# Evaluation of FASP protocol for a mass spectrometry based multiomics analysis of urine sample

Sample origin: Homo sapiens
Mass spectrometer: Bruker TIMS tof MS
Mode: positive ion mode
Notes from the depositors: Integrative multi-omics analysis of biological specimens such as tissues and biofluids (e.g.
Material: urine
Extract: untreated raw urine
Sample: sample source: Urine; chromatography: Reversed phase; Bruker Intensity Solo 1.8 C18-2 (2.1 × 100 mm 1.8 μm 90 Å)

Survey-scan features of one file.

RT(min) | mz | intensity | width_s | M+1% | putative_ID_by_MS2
5.97 | 244.151 | 1.1e5 | 5 | 18 | C12H22NO4+
5.97 | 185.078 | 1.5e4 | 5 | 13 |
5.97 | 302.191 | 1.2e4 | 5 | 19 |
5.98 | 295.161 | 1.1e4 | 5 | 21 |
5.99 | 330.077 | 1.9e4 | 6 | 17 |
5.99 | 124.048 | 1.0e4 | 5 | 10 |
6.00 | 181.069 | 8.3e4 | 5 | 8 |
6.00 | 326.082 | 4.4e4 | 6 | 18 |
6.00 | 197.052 | 9.8e3 | 5 | 13 |
6.01 | 150.052 | 3.8e4 | 10 | 10 |
6.01 | 195.073 | 2.9e4 | 5 | 11 |
6.01 | 132.042 | 2.4e4 | 10 | 10 |
6.02 | 288.176 | 3.3e4 | 9 | 16 |
6.03 | 326.033 | 4.6e4 | 5 | 14 |
6.03 | 257.182 | 1.8e4 | 4 | 13 |
6.03 | 301.135 | 1.0e4 | 5 | 20 |
6.07 | 413.135 | 1.2e5 | 5 | 20 |
6.07 | 281.095 | 1.1e5 | 5 | 12 |
6.07 | 261.141 | 1.3e4 | 5 | 12 |
6.07 | 255.130 | 1.1e4 | 6 | - |
6.09 | 354.149 | 4.3e4 | 4 | 21 |
6.09 | 348.063 | 3.9e4 | 11 | 16 |
6.10 | 169.047 | 1.4e4 | 6 | 12 |
6.10 | 367.058 | 1.2e4 | 6 | 18 |
6.13 | 196.057 | 4.1e4 | 6 | 11 |
6.14 | 316.171 | 1.5e4 | 6 | 19 |
6.14 | 342.081 | 1.2e4 | 7 | - |
6.14 | 346.217 | 1.1e4 | 5 | 22 |
6.15 | 281.109 | 4.0e4 | 5 | 18 |
6.16 | 340.098 | 5.3e4 | 5 | 18 | C15H18NO8+
6.16 | 85.027 | 2.1e4 | 4 | 7 |
6.16 | 211.079 | 1.5e4 | 5 | - |
6.16 | 121.026 | 1.4e4 | 6 | 11 |
6.16 | 386.186 | 1.1e4 | 5 | 23 |
6.16 | 164.068 | 1.1e4 | 6 | 10 |
6.17 | 246.166 | 3.2e5 | 5 | 17 |
6.17 | 187.094 | 2.0e4 | 5 | - |
6.17 | 310.087 | 1.0e4 | 7 | 20 |
6.21 | 211.054 | 3.3e4 | 5 | 9 |
6.21 | 206.042 | 1.2e4 | 6 | 16 |
6.25 | 226.067 | 1.1e5 | 7 | 13 | C10H12NO5+
6.26 | 151.036 | 1.3e5 | 7 | 10 |
6.26 | 329.202 | 6.1e4 | 5 | 19 |
6.26 | 248.049 | 3.8e4 | 6 | 11 |
6.26 | 338.129 | 2.1e4 | 6 | 16 |
6.27 | 235.104 | 1.2e4 | 5 | 15 |
6.28 | 281.109 | 5.5e4 | 6 | 16 |
6.28 | 197.125 | 1.2e4 | 5 | - |
6.30 | 192.102 | 2.0e4 | 5 | 11 |
6.31 | 201.157 | 1.4e4 | 5 | 11 |
6.31 | 330.161 | 1.0e4 | 6 | - |
6.32 | 381.182 | 2.5e4 | 7 | 24 |
6.32 | 210.109 | 1.2e4 | 5 | - |
6.32 | 245.088 | 1.0e4 | 6 | 11 |
6.34 | 318.186 | 7.8e4 | 5 | 19 |
6.35 | 326.082 | 1.4e4 | 6 | 20 |
6.37 | 295.124 | 2.3e4 | 5 | 16 |
6.41 | 311.065 | 3.0e4 | 6 | 18 | C13H15N2O5S+
6.41 | 340.170 | 2.0e4 | 5 | 19 |
6.41 | 333.110 | 1.5e4 | 6 | - |
6.42 | 181.058 | 1.8e4 | 7 | 11 |
6.44 | 266.135 | 1.0e5 | 5 | 20 | C14H20NO4+
6.44 | 60.080 | 6.2e4 | 6 | 3 |
6.44 | 78.033 | 2.1e4 | 5 | 10 |
6.44 | 197.125 | 1.8e4 | 6 | 12 |
6.44 | 51.022 | 1.0e4 | 7 | - |
6.48 | 247.140 | 4.0e4 | 6 | 20 | C14H19N2O2 [M]+
6.48 | 188.068 | 3.5e4 | 6 | 12 |
6.48 | 300.176 | 2.3e4 | 5 | 15 |
6.49 | 545.129 | 1.3e4 | 6 | 31 |
6.52 | 330.186 | 7.6e4 | 5 | 21 |
6.52 | 427.151 | 1.3e4 | 5 | 20 |
6.52 | 423.133 | 1.1e4 | 8 | 23 |
6.53 | 276.176 | 1.7e4 | 5 | 16 |
6.53 | 441.143 | 1.3e4 | 8 | 28 |
6.54 | 190.047 | 2.5e4 | 5 | 11 |
6.54 | 340.097 | 2.1e4 | 7 | 18 |
6.54 | 144.042 | 1.2e4 | 5 | 16 | C9H6NO+
6.54 | 89.037 | 1.1e4 | 4 | - | C7H5+
6.54 | 304.077 | 1.1e4 | 6 | - |
6.54 | 276.122 | 1.1e4 | 4 | 18 |
6.54 | 362.079 | 1.3e4 | 7 | 20 |
6.55 | 258.166 | 1.5e4 | 5 | - |
6.56 | 314.166 | 1.4e4 | 5 | 17 |
6.57 | 325.171 | 1.8e4 | 6 | - |
6.58 | 341.165 | 1.1e5 | 5 | 21 |
6.58 | 263.135 | 6.1e4 | 5 | 19 |
6.58 | 70.064 | 1.8e4 | 4 | - |
6.58 | 393.146 | 1.1e4 | 5 | 22 |
6.58 | 525.186 | 1.0e4 | 5 | 26 |
6.60 | 197.125 | 2.5e4 | 6 | 13 |
6.64 | 338.082 | 8.5e4 | 6 | 19 |
6.64 | 162.052 | 1.1e4 | 6 | - |
6.67 | 292.153 | 7.0e4 | 9 | 16 |
6.68 | 195.084 | 4.4e4 | 6 | 9 |
6.68 | 316.116 | 3.2e4 | 5 | 18 |
6.70 | 377.137 | 1.1e4 | 7 | 19 |
6.71 | 225.120 | 1.0e4 | 6 | 12 |
6.72 | 459.123 | 1.3e4 | 5 | 28 |
6.74 | 177.052 | 9.9e3 | 7 | 13 |
6.75 | 302.191 | 6.4e4 | 5 | 18 |
6.78 | 316.207 | 1.7e4 | 6 | 17 |
6.78 | 209.078 | 1.5e4 | 7 | 15 |
6.78 | 347.118 | 1.4e4 | 5 | 18 |
6.78 | 402.133 | 1.1e4 | 7 | - |
6.82 | 226.104 | 1.0e4 | 7 | 15 | C11H16NO4+
6.83 | 243.130 | 6.0e4 | 7 | 14 | C11H19N2O4+
6.84 | 438.228 | 3.3e4 | 4 | 23 |
6.84 | 263.099 | 2.3e4 | 4 | 14 |
6.84 | 394.239 | 1.0e4 | 4 | 22 |
6.86 | 260.182 | 3.4e4 | 5 | 17 |
6.89 | 332.202 | 2.4e4 | 9 | - |
6.96 | 319.160 | 9.9e4 | 4 | 22 |
6.96 | 551.203 | 4.1e4 | 9 | 32 | C26H32N4NaO8+
6.97 | 265.114 | 7.9e5 | 10 | 30 | C13H16N2O4 [M+H]+
6.97 | 248.088 | 2.5e5 | 8 | 16 |
6.97 | 247.104 | 1.5e5 | 8 | 15 |
6.97 | 265.135 | 9.9e4 | 7 | 3 |
6.97 | 136.073 | 9.3e4 | 8 | 10 |
6.97 | 147.074 | 9.2e4 | 8 | 7 |
6.97 | 219.109 | 4.2e4 | 8 | 15 |
6.97 | 265.574 | 2.2e4 | 8 | - |
6.97 | 220.093 | 1.6e4 | 8 | 18 |
6.97 | 56.049 | 1.6e4 | 8 | - |
6.98 | 130.048 | 8.2e5 | 8 | 6 |
6.98 | 84.043 | 2.4e5 | 7 | 4 | C4H6NO+
6.98 | 129.064 | 1.4e5 | 8 | - |
6.98 | 101.069 | 4.9e4 | 7 | 5 |
6.98 | 91.053 | 3.9e4 | 7 | 8 |
6.98 | 83.059 | 3.2e4 | 7 | - |
6.98 | 529.221 | 1.5e4 | 8 | 29 | C26H33N4O8+
6.98 | 102.053 | 1.4e4 | 7 | - |
6.99 | 287.096 | 2.8e5 | 10 | 16 |
6.99 | 337.171 | 5.7e4 | 5 | 20 |
6.99 | 339.186 | 1.4e4 | 4 | 21 |
7.00 | 303.069 | 1.0e4 | 9 | 18 |
7.04 | 328.207 | 1.1e4 | 5 | 21 |
7.05 | 105.032 | 3.1e5 | 7 | 7 |
7.05 | 77.037 | 8.9e4 | 7 | 8 |
7.05 | 53.038 | 7.0e4 | 6 | 5 |
7.05 | 50.014 | 4.9e4 | 6 | - |
7.05 | 51.022 | 4.5e4 | 6 | 7 |
7.05 | 53.001 | 1.8e4 | 5 | 4 |
7.05 | 116.069 | 1.1e4 | 8 | - |
7.06 | 180.063 | 6.7e5 | 6 | 11 | C9H10NO3+
7.06 | 223.093 | 1.6e4 | 5 | 14 |
7.06 | 576.121 | 1.4e4 | 5 | 30 |
7.06 | 81.032 | 1.2e4 | 7 | - |
7.06 | 421.104 | 1.1e4 | 6 | 23 |
7.07 | 202.044 | 1.9e5 | 6 | 12 |
7.07 | 243.130 | 1.9e4 | 11 | 16 | C11H19N2O4+
7.07 | 297.083 | 1.4e4 | 5 | 13 |
7.08 | 340.097 | 2.7e4 | 7 | 18 |
7.11 | 272.181 | 2.3e5 | 4 | 20 | C14H26NO4+
7.13 | 328.098 | 1.6e4 | 7 | 19 |
7.14 | 319.122 | 3.7e4 | 6 | 18 |
7.14 | 237.120 | 1.2e4 | 6 | 15 |
7.15 | 279.130 | 5.6e4 | 6 | 18 |
7.15 | 219.109 | 1.1e4 | 6 | 18 |
7.18 | 433.230 | 2.9e4 | 5 | 22 |
7.18 | 312.212 | 1.8e4 | 4 | 21 |
7.19 | 344.202 | 2.7e4 | 5 | 23 |
7.19 | 316.207 | 2.6e4 | 5 | 19 |
7.22 | 177.052 | 6.4e4 | 7 | 12 |
7.22 | 296.145 | 1.2e4 | 4 | - |
7.23 | 252.083 | 2.5e4 | 6 | 17 | C12H14NO5+
7.23 | 283.111 | 2.5e4 | 6 | 16 |
7.23 | 243.119 | 1.4e4 | 6 | 11 |
7.27 | 305.128 | 2.6e4 | 7 | 16 |
7.27 | 335.155 | 2.0e4 | 5 | 25 |
7.30 | 220.057 | 1.1e4 | 6 | 13 |
7.31 | 304.124 | 1.3e5 | 7 | - |
7.31 | 326.106 | 3.0e4 | 7 | 19 |
7.31 | 130.063 | 2.7e4 | 7 | 11 | C9H8N+
7.31 | 449.193 | 1.7e4 | 9 | 23 |
7.32 | 304.207 | 1.1e5 | 5 | 19 |
7.33 | 272.182 | 2.3e4 | 5 | 15 | C14H26NO4+
7.33 | 466.219 | 1.2e4 | 5 | 27 |
7.35 | 261.141 | 1.1e4 | 7 | 17 |
7.37 | 330.222 | 2.2e4 | 6 | 21 |
7.37 | 267.127 | 1.3e4 | 7 | - |
7.37 | 362.166 | 9.9e3 | 6 | 34 |
7.38 | 284.181 | 2.9e4 | 5 | 18 | C15H26NO4+
7.38 | 225.106 | 2.2e4 | 6 | 15 |
7.40 | 480.179 | 1.2e4 | 6 | 27 |
7.41 | 245.146 | 2.0e4 | 6 | 14 | C11H21N2O4+
7.44 | 264.156 | 3.6e4 | 5 | 15 | C15H22NO3+
7.44 | 297.140 | 1.5e4 | 6 | 18 |
7.44 | 329.170 | 1.0e4 | 6 | - |
7.45 | 346.217 | 1.9e4 | 5 | 18 |
7.45 | 332.238 | 1.8e4 | 11 | 20 |
7.46 | 462.226 | 1.1e4 | 8 | 29 |
7.48 | 211.141 | 3.9e4 | 7 | 13 |
7.49 | 360.064 | 1.2e4 | 8 | 17 |
7.50 | 344.238 | 1.1e5 | 5 | 23 |
7.50 | 272.181 | 5.1e4 | 4 | 21 | C14H26NO4+
7.52 | 342.222 | 1.1e5 | 5 | 23 |
7.52 | 336.139 | 1.7e4 | 5 | 20 |
7.53 | 381.112 | 1.9e4 | 8 | 22 |
7.54 | 229.046 | 1.5e4 | 8 | 16 |
